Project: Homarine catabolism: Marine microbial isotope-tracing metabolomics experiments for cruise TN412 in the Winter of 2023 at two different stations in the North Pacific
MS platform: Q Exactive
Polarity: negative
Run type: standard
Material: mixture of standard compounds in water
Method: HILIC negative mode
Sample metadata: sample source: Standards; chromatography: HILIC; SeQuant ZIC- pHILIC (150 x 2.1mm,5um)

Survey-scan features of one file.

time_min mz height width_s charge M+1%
3.77 103.039 8.0e5 25 - -
3.79 164.107 5.0e5 28 - -
3.80 87.044 6.5e5 10 - -
3.83 120.056 5.6e5 36 - -
3.85 91.029 1.1e6 6 - -
3.87 83.024 1.5e6 12 - -
3.87 82.040 8.0e5 10 - -
3.91 61.987 3.0e6 12 - -
3.93 134.046 3.5e6 29 - -
3.94 83.024 1.5e6 4 - -
4.03 82.040 7.7e5 5 - -
4.03 61.017 4.7e5 8 - -
4.05 91.029 1.1e6 13 - -
4.05 132.056 8.7e5 22 - -
4.05 121.051 6.0e5 23 - -
4.05 120.056 5.5e5 19 - -
4.11 61.987 3.0e6 8 - -
4.15 91.029 1.2e6 10 - -
4.15 105.045 5.0e5 9 - -
4.17 82.040 8.4e5 10 - -
4.20 61.987 2.8e6 22 - -
4.25 82.040 6.6e5 10 - -
4.29 91.029 9.2e5 6 - -
4.40 91.029 1.0e6 4 - -
4.43 115.039 4.7e5 13 - -
4.48 80.964 4.6e5 7 - -
4.54 82.040 8.3e5 9 - -
4.55 61.017 6.0e5 10 - -
4.60 120.056 6.0e5 19 - -
4.60 105.045 5.3e5 18 - -
4.61 83.024 2.1e6 18 - -
4.61 109.040 1.5e6 18 - -
4.61 65.013 1.4e6 12 - -
4.61 91.029 1.3e6 23 - -
4.61 82.040 1.2e6 7 1 4
4.61 92.024 9.2e5 38 1 5
4.61 68.013 6.8e5 7 - -
4.61 82.029 6.0e5 5 - -
4.61 145.051 6.0e5 43 1 10
4.61 81.045 5.8e5 46 - -
4.61 136.051 4.7e5 42 - -
4.63 115.039 5.0e5 23 - -
4.69 61.987 2.9e6 14 - -
4.77 120.056 6.8e5 6 - -
4.78 105.045 6.5e5 26 - -
4.80 255.233 5.7e5 417 - -
4.81 61.987 2.8e6 5 - -
4.81 135.030 2.4e6 19 1 7
4.88 91.029 1.3e6 10 - -
5.00 61.987 2.8e6 16 - -
5.00 121.051 5.9e5 30 1 7
5.00 82.029 4.7e5 28 - -
5.01 106.040 1.1e7 43 1 5
5.01 107.035 1.9e6 47 1 5
5.01 91.029 1.4e6 11 - -
5.01 132.056 1.1e6 43 - -
5.01 120.056 8.1e5 18 1 7
5.01 130.040 5.3e5 29 1 8
5.01 131.035 5.3e5 29 1 6
5.01 80.964 5.0e5 73 - -
5.01 133.051 5.0e5 43 1 8
5.10 87.044 7.5e5 37 - -
5.32 91.029 1.1e6 13 - -
5.33 126.904 2.7e7 11 - -
5.33 134.046 5.8e6 20 1 6
5.33 261.960 5.1e5 13 - -
5.38 73.028 4.9e6 29 - -
5.38 61.017 8.3e5 4 - -
5.41 76.969 4.7e5 86 - -
5.47 61.987 3.8e6 16 - -
5.50 91.029 1.1e6 6 - -
5.63 81.045 5.1e5 9 - -
5.64 107.043 5.4e5 37 - -
5.69 112.050 2.5e6 18 - -
5.75 105.045 6.1e5 47 - -
5.75 61.017 4.9e5 16 - -
5.76 106.040 1.1e7 37 - -
5.76 83.024 2.2e6 36 - -
5.76 107.035 1.9e6 37 1 6
5.76 109.040 1.6e6 36 1 7
5.76 91.029 1.5e6 16 - -
5.76 65.013 1.4e6 28 - -
5.76 82.040 1.1e6 17 - -
5.76 92.024 1.0e6 10 1 6
5.76 132.056 9.9e5 41 1 10
5.76 120.056 6.8e5 35 - -
5.76 121.051 5.7e5 36 1 6
5.76 66.008 5.7e5 6 - -
5.76 130.040 4.8e5 25 - -
5.76 136.051 4.7e5 24 - -
5.83 91.029 1.4e6 17 - -
5.83 92.024 7.5e5 17 - -
5.89 61.987 3.1e6 19 - -
5.99 82.040 9.1e5 11 - -
6.13 61.987 2.9e6 16 - -
6.22 91.029 1.1e6 11 - -
6.22 132.056 8.3e5 7 - -
6.24 82.040 8.6e5 11 - -
6.25 76.969 4.9e5 17 - -
6.39 91.029 1.5e6 9 - -
6.41 82.040 8.3e5 14 - -
6.48 61.017 4.6e5 5 - -
6.51 91.029 1.3e6 5 - -
6.53 61.987 3.0e6 19 - -
6.53 120.056 6.3e5 30 - -
6.56 68.013 7.3e5 21 - -
6.56 81.045 6.1e5 51 - -
6.56 82.029 5.2e5 21 - -
6.65 61.987 3.0e6 11 - -
6.74 61.017 5.2e5 4 - -
6.76 83.024 2.8e6 9 - -
6.76 107.035 2.2e6 6 1 6
6.76 91.029 1.7e6 11 - -
6.76 132.056 1.3e6 6 - -
6.76 145.051 8.2e5 6 - -
6.76 120.056 7.4e5 6 - -
6.76 105.045 6.9e5 6 - -
6.76 130.040 6.2e5 6 - -
6.76 131.035 6.1e5 4 - -
6.76 133.051 5.5e5 6 - -
6.76 148.051 5.3e5 11 - -
6.76 107.043 5.1e5 6 - -
6.76 65.997 4.7e5 6 - -
6.76 134.035 4.6e5 7 - -
6.88 82.040 1.0e6 4 - -
6.88 92.024 9.0e5 5 - -
6.88 136.051 4.7e5 12 - -
6.88 163.062 4.6e5 11 - -
6.93 61.001 5.0e5 8 - -
7.00 61.001 5.8e5 70 - -
7.00 101.042 5.1e5 15 - -
7.04 83.024 3.0e6 6 - -
7.04 166.054 2.1e6 562 - -
7.04 83.013 1.2e6 43 - -
7.04 82.040 1.0e6 8 - -
7.07 80.964 5.7e5 95 - -
7.08 61.017 7.5e5 7 - -
7.08 101.076 6.5e5 7 - -
7.08 100.969 6.2e5 7 - -
7.12 101.004 4.7e5 27 - -
7.15 101.023 2.6e8 42 1 4
7.15 73.028 1.7e6 57 - -
7.16 100.039 1.1e6 35 - -
7.18 61.001 5.5e5 9 - -
7.18 101.042 4.8e5 25 - -
7.21 61.995 6.5e6 1492 - -
7.21 62.996 5.0e6 1397 - -
7.21 61.987 3.7e6 23 - -
7.21 103.027 1.7e6 39 1 6
7.30 91.029 1.5e6 6 - -
7.30 82.040 7.3e5 9 - -
7.30 61.001 4.9e5 14 - -
7.32 106.040 9.8e6 6 - -
7.32 107.035 2.3e6 5 - -
7.32 132.056 1.4e6 6 - -
7.32 120.056 7.4e5 5 - -
7.32 105.045 7.2e5 5 - -
7.32 145.051 7.0e5 5 - -
7.32 131.035 6.6e5 6 - -
7.32 130.040 5.8e5 5 - -
7.32 133.051 5.2e5 4 - -
7.32 118.040 5.2e5 5 - -
7.32 148.051 5.1e5 5 - -
7.36 61.987 3.4e6 6 - -
7.38 61.017 6.3e5 14 - -
7.42 82.029 5.3e5 17 - -
7.53 182.049 1.9e6 13 1 6
7.53 122.975 8.3e5 13 - -
7.53 244.050 5.1e5 13 - -
7.53 96.959 5.1e5 12 - -
7.55 95.951 8.3e5 13 - -
7.56 61.987 3.3e6 6 - -
7.58 117.018 1.2e6 39 - -
7.59 132.056 1.4e6 9 1 8
7.59 118.040 5.6e5 10 - -
7.59 130.040 5.3e5 10 - -
7.65 107.035 1.9e6 26 - -
7.65 109.040 1.4e6 35 - -
7.65 65.013 9.7e5 13 - -
7.65 120.056 7.0e5 11 - -
7.65 92.024 6.9e5 23 - -
7.65 68.013 5.9e5 23 - -
7.65 131.035 4.9e5 13 - -
7.71 61.987 2.8e6 12 - -
7.80 61.017 7.3e5 6 - -
7.86 117.018 6.7e5 46 - -
7.88 80.964 6.9e5 34 - -
7.91 130.086 1.2e6 14 1 8
7.96 155.009 2.2e6 4 - -
7.96 148.043 6.3e5 13 - -
7.99 61.987 2.7e6 14 - -
8.02 172.007 6.3e6 11 1 7
8.06 128.034 4.9e6 14 1 6
8.07 111.019 6.4e6 14 1 5
8.09 103.039 5.4e7 13 1 4
8.09 155.009 8.7e6 14 - -
8.09 85.028 2.6e6 13 1 4
8.18 61.017 7.2e5 7 - -
8.21 61.987 2.5e6 6 - -
8.21 76.969 5.4e5 114 - -
8.29 91.029 8.9e5 13 - -
8.29 92.024 4.8e5 23 - -
8.40 61.987 2.6e6 7 - -
8.40 267.074 2.4e6 14 1 11
8.40 135.030 5.5e5 14 - -
8.44 146.045 1.7e6 24 - -
8.51 80.964 5.0e5 32 - -
8.62 83.024 1.3e6 64 - -
8.62 91.029 6.3e5 14 - -
8.65 89.023 5.4e5 10 - -
8.87 137.035 5.3e6 10 1 7
8.87 93.045 4.3e6 10 1 6
8.87 61.987 2.8e6 56 - -
8.88 74.993 6.6e5 40 - -
8.98 61.017 6.5e5 6 - -
9.02 80.916 4.5e6 10 - -
9.02 78.918 3.8e6 10 - -
9.02 91.029 8.3e5 21 1 9
9.02 140.918 4.8e5 9 - -
9.02 142.916 4.7e5 9 - -
9.07 116.071 6.1e5 12 1 6
9.11 146.081 8.2e5 12 - -
9.20 71.013 6.0e5 13 - -
9.25 91.029 7.8e5 21 - -
9.25 103.039 6.0e5 19 1 8
9.27 94.979 4.4e6 530 - -
9.28 128.071 6.8e5 6 1 9
9.31 76.969 6.2e5 75 - -
9.36 132.056 7.4e5 31 - -
9.47 74.993 9.1e5 30 - -
9.47 90.970 4.8e5 21 - -
9.51 61.987 2.3e6 9 - -
9.51 76.969 6.2e5 21 - -
9.54 90.970 4.9e5 5 - -
9.57 109.040 1.1e6 34 - -
9.57 91.029 8.0e5 31 - -
9.65 114.055 5.4e5 12 - -
9.70 74.993 5.9e5 7 - -
9.73 180.066 1.1e6 11 1 8
9.82 187.108 2.8e6 12 1 9
9.85 61.017 5.2e5 6 - -
10.01 76.969 6.2e5 58 - -
10.02 61.987 2.3e6 8 - -
10.04 74.993 1.4e6 21 - -
10.04 90.970 7.8e5 10 - -
10.07 91.029 5.8e5 7 - -
10.13 164.038 1.1e6 12 1 7
10.14 74.993 1.1e6 5 - -
10.17 61.016 5.0e5 5 - -
10.22 61.987 2.0e6 9 - -
10.22 107.035 1.6e6 38 - -
10.22 91.029 9.9e5 6 - -
10.22 132.056 9.7e5 42 - -
10.23 90.970 6.1e5 9 - -
10.26 219.087 1.5e6 10 1 10
10.28 90.970 1.4e6 3 - -
10.28 132.983 7.4e5 4 - -
10.37 83.024 1.5e6 20 - -
10.37 109.040 1.3e6 20 - -
10.42 383.114 1.2e6 14 1 15
10.60 157.036 7.6e5 13 1 5
10.61 61.987 2.0e6 28 - -
10.69 90.970 8.2e5 8 - -
10.71 160.061 2.5e6 9 1 7
10.71 142.050 5.6e5 8 - -
10.72 61.017 4.9e5 8 - -
10.78 103.039 9.4e6 11 1 5
10.78 117.018 2.9e6 11 1 4
10.78 203.056 1.1e6 10 1 9
10.78 85.028 8.2e5 11 1 4
10.78 80.964 5.3e5 51 - -
10.83 132.056 8.6e5 45 1 11
10.89 61.987 2.0e6 28 - -
10.89 118.050 4.8e5 10 - -
10.92 83.024 1.4e6 41 1 4
10.92 91.029 8.9e5 45 - -
11.10 76.969 6.3e5 63 - -
11.24 90.970 1.1e6 5 - -
11.27 154.061 6.8e5 21 1 9
11.29 109.040 1.2e6 62 - -
11.29 91.029 8.0e5 6 - -
11.34 61.017 6.4e5 6 - -
11.35 61.987 1.8e6 7 - -
11.38 118.050 8.2e5 6 - -
11.38 91.029 6.3e5 4 - -
11.40 288.120 1.6e6 13 1 11
11.40 117.018 5.0e5 14 - -
11.43 61.987 1.9e6 30 - -
11.46 130.050 6.7e5 11 1 7
11.53 83.024 1.0e6 11 - -
11.59 187.061 9.1e5 15 1 9
11.59 88.039 5.9e5 10 - -
11.59 171.006 5.8e5 11 - -
11.66 83.024 1.6e6 6 - -
11.66 109.040 1.6e6 5 1 6
11.66 91.029 1.1e6 7 - -
11.66 132.056 8.9e5 45 - -
11.66 68.013 6.7e5 6 - -
11.66 145.051 6.5e5 15 - -
11.66 92.024 6.2e5 14 - -
11.66 136.051 5.1e5 14 - -
11.66 82.029 4.9e5 6 - -
11.69 145.061 6.7e5 16 1 8
11.73 173.045 1.5e6 14 1 9
11.84 83.024 1.0e6 9 - -
11.84 91.029 7.5e5 31 - -
11.84 61.017 6.2e5 6 - -
12.00 94.989 5.9e5 13 - -
12.03 61.987 1.7e6 9 - -
12.12 109.040 7.6e5 12 - -
12.17 341.109 1.8e6 11 1 15
12.33 166.028 3.2e6 11 1 3
12.33 61.987 1.8e6 18 - -
12.34 306.077 4.7e5 12 1 12
12.36 353.060 4.7e5 19 - -
12.45 146.045 7.9e5 11 1 6
12.47 61.017 6.1e5 4 - -
12.48 132.056 7.6e5 20 - -
12.58 61.017 6.4e5 6 - -
12.59 61.987 1.7e6 13 - -
12.59 131.082 6.4e5 11 1 7
12.59 61.017 5.0e5 5 - -
12.62 91.029 7.2e5 37 - -
12.64 109.040 1.1e6 25 - -
12.64 174.088 4.7e5 11 1 9
12.70 83.024 1.1e6 22 - -
12.72 267.048 4.9e5 14 1 10
12.75 132.029 7.3e5 10 - -
12.78 61.987 1.6e6 5 - -
12.81 134.046 6.5e5 11 1 6
12.86 61.987 1.5e6 10 - -
13.03 83.024 8.2e5 17 1 4
13.03 80.964 5.1e5 56 - -
13.05 61.987 1.5e6 5 - -
13.10 90.970 1.4e6 222 - -
13.14 61.001 5.0e5 17 - -
13.17 117.018 6.5e7 9 1 4
13.17 73.028 6.7e6 9 1 4
13.17 99.008 1.4e6 7 1 5
13.19 61.987 1.8e6 16 - -
13.25 109.040 1.1e6 22 - -
13.25 83.024 9.3e5 5 - -
13.25 132.056 7.4e5 34 - -
13.26 61.017 6.6e5 10 - -
13.36 145.013 1.9e6 11 1 6
13.41 83.024 7.7e5 8 - -
13.52 61.017 7.3e5 9 - -
13.53 61.987 1.4e6 10 - -
13.55 132.983 4.8e5 87 - -
13.64 83.024 1.2e6 11 - -
13.64 109.040 1.1e6 17 - -
13.66 91.029 8.0e5 36 - -
13.78 83.024 9.3e5 9 - -
13.78 115.003 6.8e5 14 1 5
13.81 109.040 9.4e5 5 - -
13.83 305.088 9.3e5 10 1 13
13.89 133.013 4.2e6 10 1 4
13.94 61.987 1.3e6 8 - -
14.03 83.024 1.2e6 9 - -
14.03 91.029 7.8e5 29 1 9
14.03 61.017 6.3e5 6 - -
14.08 61.987 1.2e6 5 - -
14.39 61.987 1.6e6 36 - -
14.51 91.029 8.2e5 18 - -
14.51 132.056 7.4e5 53 - -
14.67 61.017 5.1e5 17 - -
14.71 91.029 9.9e5 23 - -
14.79 61.987 1.1e6 7 - -
14.79 101.023 1.0e6 21 - -
14.87 61.987 1.3e6 14 - -
14.88 132.983 5.5e5 86 - -
14.91 61.017 5.4e5 5 - -
15.02 82.029 4.9e5 9 - -
15.07 61.016 6.4e5 6 - -
15.08 83.024 2.0e6 17 - -
15.08 109.040 1.7e6 53 - -
15.08 91.029 1.2e6 11 - -
15.08 101.023 9.3e5 12 - -
15.08 132.056 9.2e5 65 - -
15.08 82.040 4.9e5 17 - -
15.16 96.959 5.6e6 17 - -
15.16 61.987 1.3e6 13 - -
15.16 120.056 6.3e5 78 - -
15.18 105.045 5.9e5 79 - -
15.21 101.023 9.1e5 10 - -
15.33 61.017 5.2e5 5 - -
15.38 61.987 1.4e6 21 - -
15.53 91.029 1.1e6 35 - -
15.53 122.035 5.0e5 35 - -
15.55 85.028 5.1e5 5 - -
15.62 173.008 4.6e6 11 1 9
15.62 129.018 1.6e6 11 1 6
15.62 85.028 9.4e5 9 1 4
15.72 101.023 8.9e5 18 - -
15.75 134.035 5.2e5 40 - -
15.79 61.987 1.2e6 14 - -
15.79 101.023 9.4e5 12 - -
15.81 82.029 5.4e5 14 - -
15.85 191.019 5.1e5 12 1 9
15.96 101.023 7.9e5 6 - -
